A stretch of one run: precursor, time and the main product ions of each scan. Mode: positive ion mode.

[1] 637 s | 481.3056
{"peak_list": [[128.958, 4], [149.132, 3], [200.104, 3], [210.147, 3], [242.922, 3], [256.309, 4], [268.297, 4], [273.097, 3], [292.197, 4], [303.007, 3], [315.159, 3], [338.161, 3], [342.269, 3], [345.897, 3], [441.223, 4], [441.297, 100], [441.430, 3], [442.301, 22], [443.307, 9], [478.306, 3], [479.296, 3], [479.327, 3]]}

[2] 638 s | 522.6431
{"peak_list": [[122.977, 88], [182.908, 64], [270.276, 62], [270.313, 100], [275.100, 68], [283.266, 61], [286.234, 83], [293.198, 64], [308.890, 70], [317.926, 71], [331.230, 89], [385.232, 71], [386.945, 97], [388.979, 77], [442.301, 70], [444.304, 61], [454.496, 82], [462.280, 74], [463.663, 64], [483.374, 59], [488.339, 59], [519.332, 76]]}

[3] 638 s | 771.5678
{"peak_list": [[158.964, 45], [186.065, 14], [226.950, 100], [296.993, 16], [307.224, 14], [325.198, 15], [349.236, 15], [362.922, 37], [363.933, 15], [430.910, 22], [446.888, 15], [491.265, 22], [498.901, 39], [519.330, 14], [521.301, 31], [522.319, 17], [566.892, 24], [703.413, 15], [706.594, 13], [708.457, 13], [727.487, 13], [769.538, 21]]}

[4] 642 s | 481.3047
{"peak_list": [[107.071, 5], [120.985, 4], [135.006, 6], [167.026, 4], [187.059, 5], [199.963, 5], [206.053, 6], [243.953, 5], [244.077, 5], [315.157, 5], [339.157, 6], [371.161, 5], [413.260, 6], [441.296, 100], [441.435, 5], [442.300, 27], [442.978, 5], [443.303, 7], [444.984, 5], [471.818, 6], [477.802, 6], [479.369, 5]]}

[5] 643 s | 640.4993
{"peak_list": [[240.142, 27], [242.262, 28], [270.993, 28], [283.262, 100], [284.262, 47], [311.294, 27], [376.220, 27], [379.934, 26], [437.943, 30], [438.176, 28], [441.286, 41], [471.098, 54], [570.507, 27], [575.299, 30], [576.010, 34], [598.291, 29], [603.892, 29], [606.384, 26], [637.969, 29], [638.356, 50], [638.412, 29], [638.603, 44]]}

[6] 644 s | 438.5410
{"peak_list": [[149.020, 70], [150.025, 80], [173.119, 73], [186.885, 63], [214.249, 70], [226.951, 73], [257.849, 68], [259.988, 61], [260.020, 90], [261.164, 76], [282.252, 70], [315.154, 78], [316.186, 97], [356.157, 100], [369.255, 75], [371.159, 73], [372.169, 81], [373.164, 70], [395.018, 59], [398.995, 98], [403.392, 71]]}

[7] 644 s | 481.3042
{"peak_list": [[140.141, 5], [171.005, 5], [228.278, 6], [246.068, 5], [254.286, 5], [306.056, 6], [308.187, 5], [336.940, 7], [395.125, 6], [397.105, 6], [411.377, 5], [413.810, 5], [441.297, 100], [441.368, 6], [442.301, 25], [443.303, 6], [444.677, 5], [450.120, 6], [478.098, 5], [478.794, 7], [479.369, 6], [479.531, 6]]}

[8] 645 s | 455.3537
{"peak_list": [[100.079, 59], [136.114, 64], [175.015, 72], [240.123, 69], [251.135, 55], [257.964, 59], [271.002, 65], [273.090, 74], [314.098, 57], [328.977, 56], [329.136, 63], [372.143, 64], [385.163, 66], [412.257, 57], [413.270, 67], [415.264, 65], [418.413, 78], [419.257, 56], [436.357, 60], [452.368, 57], [453.219, 91], [453.296, 100]]}

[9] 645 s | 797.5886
{"peak_list": [[164.921, 65], [226.952, 100], [232.902, 84], [252.873, 66], [305.221, 62], [323.163, 57], [341.757, 70], [344.229, 57], [381.260, 63], [383.211, 54], [441.301, 98], [442.288, 57], [442.318, 56], [498.896, 85], [509.046, 61], [519.297, 85], [520.302, 84], [530.046, 58], [592.426, 60], [727.456, 67], [728.455, 77], [795.543, 90]]}

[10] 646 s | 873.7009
{"peak_list": [[158.968, 6], [172.121, 6], [226.950, 34], [270.986, 5], [277.146, 6], [298.149, 6], [377.270, 6], [430.915, 12], [438.496, 9], [441.297, 100], [442.298, 41], [455.311, 93], [456.314, 37], [457.271, 14], [459.319, 6], [532.073, 6], [613.495, 6], [743.314, 6], [801.880, 6], [803.442, 6], [839.470, 8], [870.827, 6]]}

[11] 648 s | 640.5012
{"peak_list": [[116.049, 30], [130.006, 35], [191.076, 30], [203.102, 30], [226.951, 38], [227.959, 35], [255.231, 53], [272.196, 33], [283.264, 100], [284.263, 31], [303.815, 35], [312.253, 32], [432.910, 35], [520.578, 31], [555.394, 31], [591.296, 42], [637.348, 32], [637.540, 65], [638.485, 41], [638.522, 41], [638.607, 51], [638.896, 34]]}

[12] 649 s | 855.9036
{"peak_list": [[106.952, 4], [158.963, 4], [226.950, 14], [243.943, 10], [315.160, 7], [324.965, 4], [351.217, 4], [425.226, 5], [427.283, 5], [430.917, 5], [438.501, 16], [439.506, 6], [441.295, 100], [442.247, 4], [442.302, 28], [443.298, 5], [540.909, 5], [649.467, 5], [719.851, 6], [787.837, 5], [852.645, 9], [853.653, 12]]}

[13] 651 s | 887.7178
{"peak_list": [[158.964, 6], [226.949, 13], [265.978, 6], [270.970, 6], [336.925, 5], [347.175, 5], [353.222, 7], [362.917, 6], [371.180, 6], [408.958, 5], [410.171, 6], [412.871, 6], [430.914, 6], [455.313, 100], [456.315, 32], [457.269, 7], [457.312, 5], [469.287, 11], [523.620, 5], [612.259, 6], [699.417, 6], [885.346, 8]]}

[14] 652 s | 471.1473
{"peak_list": [[116.049, 37], [157.983, 37], [172.116, 78], [173.080, 37], [173.118, 56], [174.120, 45], [175.956, 43], [209.193, 47], [226.954, 100], [227.968, 37], [265.962, 80], [266.962, 36], [286.038, 50], [288.025, 42], [315.196, 44], [320.870, 37], [336.929, 42], [405.140, 47], [468.560, 40], [468.799, 45], [469.292, 56], [469.389, 99]]}

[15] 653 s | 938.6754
{"peak_list": [[158.965, 26], [174.944, 12], [226.953, 17], [242.922, 11], [243.170, 11], [245.229, 11], [257.070, 11], [306.129, 13], [329.244, 11], [441.299, 30], [455.307, 15], [508.571, 21], [522.593, 100], [522.682, 17], [523.599, 39], [524.616, 14], [659.360, 16], [660.362, 17], [770.840, 14], [793.539, 12], [879.630, 14], [935.663, 14]]}

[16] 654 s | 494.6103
{"peak_list": [[130.156, 10], [150.129, 10], [150.984, 10], [158.975, 9], [189.071, 9], [226.953, 58], [242.284, 17], [243.239, 9], [268.297, 11], [282.312, 10], [319.257, 9], [362.922, 15], [455.315, 100], [456.132, 11], [460.292, 11], [486.331, 11], [491.166, 10], [491.254, 12], [491.293, 14], [492.247, 10], [492.289, 12], [492.419, 13]]}

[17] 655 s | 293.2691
{"peak_list": [[72.046, 9], [90.977, 8], [102.090, 8], [112.108, 7], [116.106, 10], [140.105, 7], [142.122, 7], [153.841, 8], [158.961, 40], [160.132, 100], [161.136, 18], [223.094, 8], [226.950, 8], [238.879, 7], [251.157, 8], [273.217, 32], [274.222, 9], [291.149, 8], [291.190, 7]]}

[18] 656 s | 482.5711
{"peak_list": [[121.099, 6], [149.020, 13], [155.989, 9], [161.085, 7], [173.824, 7], [217.102, 8], [227.239, 7], [228.231, 7], [228.269, 8], [239.147, 7], [254.286, 8], [256.263, 16], [257.261, 6], [303.114, 7], [311.360, 7], [344.115, 7], [348.994, 7], [441.295, 100], [442.298, 36], [443.310, 7], [479.277, 7], [480.519, 35]]}

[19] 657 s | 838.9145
{"peak_list": [[158.960, 37], [226.949, 100], [227.956, 25], [255.159, 26], [295.065, 25], [315.190, 50], [325.065, 26], [362.928, 88], [363.923, 31], [395.319, 22], [430.911, 32], [442.301, 29], [455.322, 32], [508.543, 23], [573.281, 26], [584.267, 23], [596.847, 26], [625.894, 23], [634.861, 35], [702.861, 42], [749.370, 23], [771.495, 26]]}

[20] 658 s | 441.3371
{"peak_list": [[118.088, 6], [178.992, 5], [226.864, 7], [226.958, 8], [258.032, 6], [326.901, 7], [337.134, 6], [372.174, 5], [372.965, 7], [373.096, 6], [398.133, 6], [398.336, 7], [399.182, 5], [399.240, 6], [401.275, 5], [406.207, 6], [438.242, 12], [438.502, 100], [438.780, 6], [439.066, 6], [439.336, 6], [439.505, 85]]}

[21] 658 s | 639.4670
{"peak_list": [[123.116, 43], [171.068, 36], [208.221, 38], [216.928, 33], [226.949, 49], [243.177, 36], [264.283, 32], [266.998, 33], [283.263, 100], [300.966, 37], [312.304, 32], [363.932, 36], [409.152, 31], [416.316, 31], [447.899, 31], [452.394, 32], [522.602, 31], [569.310, 67], [570.355, 36], [595.430, 32], [608.410, 32], [623.393, 36]]}

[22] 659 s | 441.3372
{"peak_list": [[121.062, 5], [199.055, 4], [199.171, 4], [217.107, 5], [234.885, 4], [265.965, 5], [288.924, 4], [315.157, 9], [343.329, 5], [371.162, 9], [372.165, 4], [375.009, 5], [436.383, 4], [438.245, 9], [438.287, 5], [438.501, 100], [438.789, 5], [439.155, 4], [439.198, 5], [439.247, 7], [439.341, 11], [439.505, 91]]}

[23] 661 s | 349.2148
{"peak_list": [[160.131, 35], [161.136, 50], [227.197, 44], [282.262, 42], [289.181, 35], [305.190, 39], [332.259, 35], [347.166, 50], [347.214, 57], [347.250, 100]]}

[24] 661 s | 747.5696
{"peak_list": [[121.102, 11], [123.122, 13], [211.225, 13], [226.954, 13], [241.074, 11], [243.080, 12], [243.939, 11], [265.971, 14], [285.242, 21], [286.241, 19], [333.159, 12], [404.916, 11], [446.063, 11], [469.276, 100], [470.281, 23], [471.278, 17], [471.309, 11], [519.292, 36], [520.294, 15], [547.184, 14], [614.354, 14], [744.539, 12]]}

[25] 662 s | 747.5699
{"peak_list": [[145.048, 10], [209.798, 9], [211.204, 13], [226.950, 16], [241.071, 9], [285.241, 19], [309.243, 11], [429.278, 12], [441.285, 8], [447.299, 17], [447.895, 11], [455.300, 11], [469.276, 100], [470.279, 26], [471.097, 25], [493.281, 9], [519.289, 36], [520.296, 16], [610.920, 11], [699.579, 10], [744.558, 8], [744.598, 9]]}

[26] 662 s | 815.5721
{"peak_list": [[158.958, 8], [226.948, 10], [280.999, 7], [323.189, 7], [353.256, 7], [405.918, 8], [430.934, 7], [469.276, 20], [470.285, 8], [474.953, 8], [519.292, 9], [566.900, 7], [591.498, 9], [747.499, 100], [748.503, 60], [749.508, 23], [752.773, 7], [769.473, 14], [771.468, 8], [811.561, 7], [811.606, 7], [813.655, 7]]}

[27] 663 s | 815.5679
{"peak_list": [[150.127, 7], [226.948, 7], [245.074, 12], [261.216, 4], [301.208, 4], [362.921, 5], [363.249, 5], [430.913, 4], [447.291, 5], [456.305, 5], [469.272, 14], [519.292, 6], [621.442, 5], [645.427, 4], [726.521, 4], [727.514, 5], [747.500, 100], [748.503, 53], [749.505, 23], [750.503, 4], [770.508, 5], [813.584, 7]]}

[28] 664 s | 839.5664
{"peak_list": [[97.070, 17], [158.969, 23], [226.952, 100], [227.199, 13], [265.967, 14], [387.250, 13], [388.853, 19], [430.913, 18], [436.956, 15], [498.909, 27], [510.453, 19], [511.226, 14], [566.886, 33], [580.307, 13], [583.254, 22], [584.250, 15], [702.867, 18], [771.472, 17], [835.539, 14], [836.209, 13], [837.580, 33], [837.629, 18]]}

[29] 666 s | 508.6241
{"peak_list": [[128.955, 31], [155.140, 33], [172.110, 30], [195.058, 36], [226.949, 31], [231.258, 29], [233.987, 31], [267.284, 36], [271.317, 42], [371.152, 35], [421.218, 58], [431.173, 33], [441.300, 100], [442.296, 81], [444.300, 34], [469.327, 66], [470.333, 61], [471.102, 54], [471.140, 33], [475.790, 45], [480.516, 45], [505.521, 63]]}

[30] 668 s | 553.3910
{"peak_list": [[186.122, 8], [191.104, 7], [197.982, 8], [226.947, 7], [248.161, 7], [250.880, 7], [289.147, 7], [298.318, 7], [307.178, 7], [441.218, 19], [464.511, 12], [469.223, 7], [497.279, 100], [498.282, 43], [499.288, 9], [550.317, 9], [550.629, 31], [551.046, 7], [551.356, 63], [551.522, 7], [551.633, 33], [553.396, 9]]}

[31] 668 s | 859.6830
{"peak_list": [[158.962, 13], [177.167, 9], [206.096, 10], [226.951, 19], [234.157, 12], [243.946, 31], [377.355, 11], [430.906, 10], [438.503, 21], [441.294, 100], [442.300, 34], [443.298, 15], [449.896, 10], [477.279, 11], [533.254, 10], [584.875, 13], [585.284, 11], [585.901, 10], [659.869, 11], [680.143, 11], [719.020, 12], [757.400, 10]]}

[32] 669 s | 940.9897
{"peak_list": [[110.057, 8], [215.147, 9], [226.952, 30], [253.205, 8], [309.982, 8], [319.233, 8], [337.137, 8], [379.919, 8], [391.908, 8], [430.912, 13], [493.276, 8], [494.567, 35], [495.571, 26], [510.558, 13], [522.599, 100], [523.601, 21], [524.600, 15], [556.440, 10], [584.471, 10], [647.337, 9], [794.605, 8], [879.602, 10]]}

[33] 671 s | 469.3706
{"peak_list": [[72.932, 44], [108.083, 41], [116.054, 100], [158.958, 44], [172.115, 97], [200.957, 55], [217.107, 41], [260.114, 45], [283.172, 59], [286.039, 57], [288.032, 42], [294.010, 44], [317.387, 45], [329.208, 60], [335.783, 40], [344.389, 48], [450.429, 48], [466.325, 62], [466.821, 41], [467.239, 68], [467.519, 49], [467.813, 48]]}

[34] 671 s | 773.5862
{"peak_list": [[122.098, 9], [139.107, 11], [184.891, 10], [226.951, 26], [301.973, 10], [325.245, 11], [357.214, 14], [359.217, 14], [362.859, 9], [362.928, 18], [385.267, 9], [430.911, 31], [493.281, 11], [494.565, 20], [495.292, 18], [498.898, 38], [500.890, 10], [519.349, 10], [566.881, 27], [602.916, 9], [685.374, 11], [771.489, 100]]}

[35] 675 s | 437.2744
{"peak_list": [[149.023, 23], [162.914, 27], [168.101, 24], [173.081, 35], [184.887, 60], [188.987, 29], [205.087, 23], [209.076, 22], [223.095, 22], [236.992, 33], [252.873, 27], [261.100, 26], [300.319, 25], [300.967, 45], [321.863, 23], [330.062, 23], [371.162, 100], [434.221, 22], [434.258, 29], [434.336, 26], [435.195, 27], [435.311, 40]]}

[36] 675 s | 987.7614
{"peak_list": [[123.110, 35], [226.951, 100], [226.993, 50], [242.927, 37], [243.938, 41], [298.920, 35], [363.933, 36], [379.928, 35], [420.893, 45], [428.912, 42], [432.953, 36], [441.299, 71], [455.323, 94], [494.565, 46], [556.869, 41], [585.271, 41], [683.424, 39], [839.526, 46], [848.878, 39], [918.413, 40], [923.794, 46], [931.613, 37]]}

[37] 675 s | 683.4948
{"peak_list": [[107.969, 44], [153.102, 39], [158.960, 37], [226.052, 56], [226.950, 100], [259.915, 39], [302.208, 38], [317.175, 37], [342.026, 48], [367.895, 44], [439.204, 40], [492.483, 42], [507.294, 41], [520.570, 37], [555.400, 46], [557.762, 37], [571.355, 38], [592.849, 43], [600.895, 41], [662.097, 39], [681.401, 45], [681.530, 48]]}

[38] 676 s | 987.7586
{"peak_list": [[226.952, 100], [271.174, 46], [362.927, 41], [378.893, 40], [441.295, 41], [466.231, 46], [494.555, 46], [517.271, 38], [522.600, 46], [575.340, 42], [583.888, 45], [616.334, 39], [633.343, 39], [636.421, 49], [679.472, 88], [680.484, 56], [820.673, 42], [855.819, 50], [885.107, 41], [923.822, 46], [958.341, 44], [985.628, 52]]}

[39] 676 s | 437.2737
{"peak_list": [[87.973, 38], [135.104, 46], [228.270, 47], [237.112, 40], [242.285, 41], [267.165, 41], [268.109, 35], [270.310, 40], [295.196, 48], [300.968, 45], [303.150, 35], [320.873, 41], [321.867, 42], [340.982, 34], [354.984, 34], [371.152, 100], [371.193, 40], [382.053, 36], [394.411, 35], [399.156, 54], [403.258, 49], [435.199, 36]]}

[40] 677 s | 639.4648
{"peak_list": [[106.946, 22], [159.119, 26], [177.102, 21], [232.104, 22], [245.084, 26], [283.262, 100], [301.154, 22], [311.298, 57], [312.304, 29], [353.063, 28], [499.405, 21], [553.296, 26], [569.307, 31], [575.531, 20], [636.424, 100], [637.220, 25], [637.285, 35], [637.349, 53], [637.378, 24], [637.425, 41], [637.597, 21], [637.852, 71]]}

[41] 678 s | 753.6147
{"peak_list": [[156.151, 45], [158.967, 35], [158.986, 52], [321.235, 36], [323.178, 37], [333.269, 35], [397.234, 42], [443.061, 35], [459.910, 35], [469.341, 35], [497.308, 88], [666.606, 47], [683.427, 52], [683.580, 37], [684.444, 45], [709.498, 35], [709.648, 40], [731.483, 38], [749.520, 35], [750.500, 70], [751.509, 100], [751.666, 43]]}

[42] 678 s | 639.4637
{"peak_list": [[129.997, 29], [155.069, 24], [158.965, 42], [162.998, 25], [214.159, 31], [232.984, 23], [245.149, 24], [255.230, 39], [283.260, 41], [294.239, 23], [377.194, 26], [399.279, 27], [482.531, 24], [505.149, 25], [569.312, 33], [570.312, 34], [575.382, 23], [636.424, 75], [637.350, 95], [637.428, 100], [637.604, 24], [637.852, 43]]}

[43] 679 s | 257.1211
{"peak_list": [[135.115, 57], [151.092, 38], [189.088, 100], [196.116, 42], [212.209, 40], [239.166, 33], [255.023, 46], [255.118, 58], [255.188, 47]]}

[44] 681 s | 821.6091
{"peak_list": [[123.114, 11], [137.114, 9], [158.966, 11], [217.103, 10], [221.137, 12], [226.949, 31], [301.207, 10], [345.250, 12], [404.305, 10], [430.909, 13], [436.188, 10], [441.300, 11], [447.908, 13], [469.260, 10], [591.490, 10], [686.439, 10], [753.545, 100], [754.555, 27], [755.556, 20], [774.862, 10], [817.521, 16], [821.607, 18]]}

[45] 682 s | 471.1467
{"peak_list": [[134.093, 11], [172.115, 37], [174.145, 10], [190.200, 9], [226.950, 10], [233.111, 11], [254.280, 10], [265.967, 29], [266.969, 10], [286.036, 17], [331.136, 10], [359.214, 10], [387.188, 10], [427.291, 11], [429.226, 10], [441.269, 14], [443.203, 10], [468.792, 13], [469.249, 25], [469.327, 100], [469.383, 37], [469.476, 10]]}

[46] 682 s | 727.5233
{"peak_list": [[125.058, 30], [159.006, 29], [200.133, 33], [206.128, 33], [226.952, 59], [232.893, 27], [263.172, 27], [265.972, 31], [307.161, 31], [344.153, 29], [353.227, 29], [387.259, 27], [388.850, 39], [425.285, 28], [456.849, 33], [494.516, 32], [514.892, 26], [685.424, 100], [698.476, 26], [723.517, 27], [724.979, 28], [725.445, 35]]}

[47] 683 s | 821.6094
{"peak_list": [[132.987, 10], [207.138, 10], [226.950, 19], [239.240, 10], [243.062, 10], [366.252, 12], [392.189, 10], [494.568, 16], [497.307, 45], [498.308, 11], [592.529, 11], [642.529, 12], [685.016, 15], [686.475, 11], [751.548, 12], [753.552, 100], [754.549, 62], [755.539, 15], [775.518, 14], [817.564, 11], [818.620, 10], [819.581, 12]]}

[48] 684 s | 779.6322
{"peak_list": [[200.944, 28], [239.237, 42], [243.078, 28], [275.233, 32], [325.102, 28], [343.076, 27], [351.255, 28], [446.880, 29], [469.329, 28], [494.600, 28], [497.306, 68], [498.309, 38], [522.599, 41], [523.322, 48], [524.368, 30], [647.062, 27], [742.498, 26], [762.960, 26], [775.540, 34], [776.532, 40], [777.523, 35], [777.571, 100]]}

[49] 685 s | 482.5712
{"peak_list": [[127.147, 17], [136.121, 21], [173.044, 15], [189.011, 16], [203.102, 16], [210.044, 14], [232.134, 19], [254.284, 30], [271.108, 17], [282.299, 12], [338.385, 13], [341.169, 13], [351.382, 17], [396.913, 17], [402.111, 16], [441.173, 15], [441.297, 100], [442.301, 26], [479.376, 14], [480.029, 13], [480.510, 42], [480.549, 19]]}

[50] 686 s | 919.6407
{"peak_list": [[175.949, 36], [226.950, 100], [282.293, 41], [430.914, 50], [483.535, 68], [522.598, 48], [531.239, 39], [556.259, 70], [557.239, 40], [565.968, 40], [589.276, 38], [591.254, 68], [643.276, 37], [675.323, 53], [677.297, 61], [779.565, 52], [780.570, 94], [787.854, 56], [864.318, 41], [877.570, 35], [885.538, 47], [902.542, 44]]}

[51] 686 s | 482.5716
{"peak_list": [[175.013, 32], [181.120, 34], [204.056, 32], [212.238, 34], [226.957, 30], [238.256, 32], [241.136, 32], [254.282, 47], [256.255, 32], [258.278, 29], [283.316, 34], [317.965, 34], [352.386, 34], [366.941, 32], [395.288, 32], [411.168, 33], [415.265, 32], [421.370, 36], [441.291, 100], [442.296, 83], [480.516, 72], [480.542, 57]]}

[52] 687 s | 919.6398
{"peak_list": [[165.126, 50], [226.949, 80], [311.930, 44], [476.260, 48], [497.307, 62], [499.320, 44], [503.236, 47], [536.250, 50], [591.253, 100], [592.310, 50], [604.241, 44], [612.285, 46], [632.335, 47], [676.637, 55], [677.297, 66], [779.562, 88], [780.558, 97], [789.992, 61], [832.535, 62], [860.530, 53], [915.594, 47], [917.689, 47]]}

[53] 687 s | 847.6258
{"peak_list": [[122.095, 11], [161.017, 11], [203.020, 10], [216.937, 11], [226.953, 17], [311.933, 16], [371.875, 10], [430.920, 10], [447.936, 11], [497.307, 17], [498.924, 12], [577.297, 14], [642.912, 10], [779.560, 100], [780.565, 59], [781.559, 10], [785.478, 11], [843.652, 11], [844.479, 13], [844.677, 13], [845.645, 13], [847.622, 12]]}

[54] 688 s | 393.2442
{"peak_list": [[107.963, 75], [133.062, 82], [175.954, 84], [176.062, 65], [184.883, 73], [210.018, 76], [218.917, 100], [275.156, 80], [327.002, 84], [349.177, 80], [349.244, 69], [350.349, 89], [391.196, 84]]}

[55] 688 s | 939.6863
{"peak_list": [[123.116, 11], [150.130, 11], [158.966, 13], [226.953, 23], [253.076, 14], [339.198, 11], [357.161, 10], [362.924, 14], [482.528, 18], [483.274, 11], [494.570, 12], [495.562, 13], [496.300, 12], [498.911, 13], [511.308, 11], [522.594, 100], [523.600, 25], [601.514, 12], [603.543, 22], [623.419, 12], [659.360, 11], [705.088, 12]]}

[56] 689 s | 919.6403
{"peak_list": [[226.951, 92], [243.938, 31], [327.233, 26], [483.530, 31], [497.306, 25], [503.243, 70], [531.242, 46], [560.236, 58], [591.259, 75], [592.258, 41], [659.285, 39], [675.637, 29], [677.292, 100], [678.301, 50], [779.563, 59], [780.558, 75], [832.546, 37], [837.673, 29], [869.879, 25], [915.596, 29], [916.704, 25], [919.651, 28]]}

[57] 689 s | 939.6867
{"peak_list": [[226.950, 29], [243.938, 12], [305.173, 12], [319.127, 9], [430.917, 21], [455.410, 12], [494.559, 27], [495.570, 20], [497.312, 9], [498.906, 9], [507.293, 10], [522.524, 9], [522.594, 100], [523.596, 56], [524.635, 10], [526.325, 9], [765.600, 9], [806.900, 10], [868.662, 11], [935.626, 13], [935.904, 18], [937.842, 13]]}

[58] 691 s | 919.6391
{"peak_list": [[226.952, 29], [251.098, 18], [476.256, 18], [487.199, 27], [501.524, 18], [504.239, 21], [505.246, 18], [523.593, 20], [531.235, 32], [532.241, 24], [591.259, 100], [592.264, 53], [592.888, 18], [659.279, 17], [677.299, 30], [677.969, 21], [678.296, 21], [779.562, 27], [780.568, 34], [781.576, 28], [789.991, 23], [901.544, 18]]}

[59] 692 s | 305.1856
{"peak_list": [[173.083, 56], [247.128, 88], [249.172, 55], [258.042, 100], [258.153, 69], [263.230, 72], [300.160, 61], [303.113, 75], [303.145, 55], [303.247, 97]]}

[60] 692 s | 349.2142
{"peak_list": [[129.984, 52], [133.028, 41], [197.207, 55], [214.963, 46], [218.178, 100], [222.103, 71], [281.267, 48], [347.134, 37], [347.159, 37], [347.219, 45], [347.256, 29]]}

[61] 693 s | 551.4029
{"peak_list": [[109.105, 62], [122.096, 52], [166.089, 45], [182.193, 41], [197.229, 53], [270.070, 41], [282.317, 95], [283.263, 35], [284.282, 37], [298.346, 58], [299.361, 37], [414.252, 40], [482.270, 100], [483.348, 71], [485.371, 49], [492.539, 43], [503.260, 36], [505.314, 41], [530.565, 38], [533.282, 40], [535.292, 36], [548.568, 66]]}

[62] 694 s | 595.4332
{"peak_list": [[111.041, 27], [158.965, 49], [226.951, 31], [243.127, 31], [253.152, 37], [254.289, 25], [282.315, 45], [283.146, 25], [287.134, 25], [296.330, 28], [313.270, 28], [328.325, 27], [493.553, 60], [495.568, 54], [550.584, 59], [551.589, 46], [556.991, 27], [577.522, 26], [579.240, 26], [592.398, 28], [593.318, 68], [593.825, 100]]}

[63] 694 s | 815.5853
{"peak_list": [[116.085, 40], [158.966, 39], [200.950, 33], [282.281, 46], [291.198, 33], [311.919, 33], [372.167, 33], [430.910, 49], [434.950, 36], [494.566, 40], [522.589, 40], [536.615, 36], [566.887, 34], [623.340, 37], [654.453, 35], [657.619, 39], [681.001, 33], [749.510, 38], [795.656, 34], [811.660, 39], [812.566, 100], [813.691, 43]]}

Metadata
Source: Cyanobacteria
Acquired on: maXis
Preparation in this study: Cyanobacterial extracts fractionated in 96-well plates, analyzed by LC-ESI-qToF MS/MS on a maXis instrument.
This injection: method: LC-ESI-qToF MS/MS, maXis
Data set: Cyanobacteria
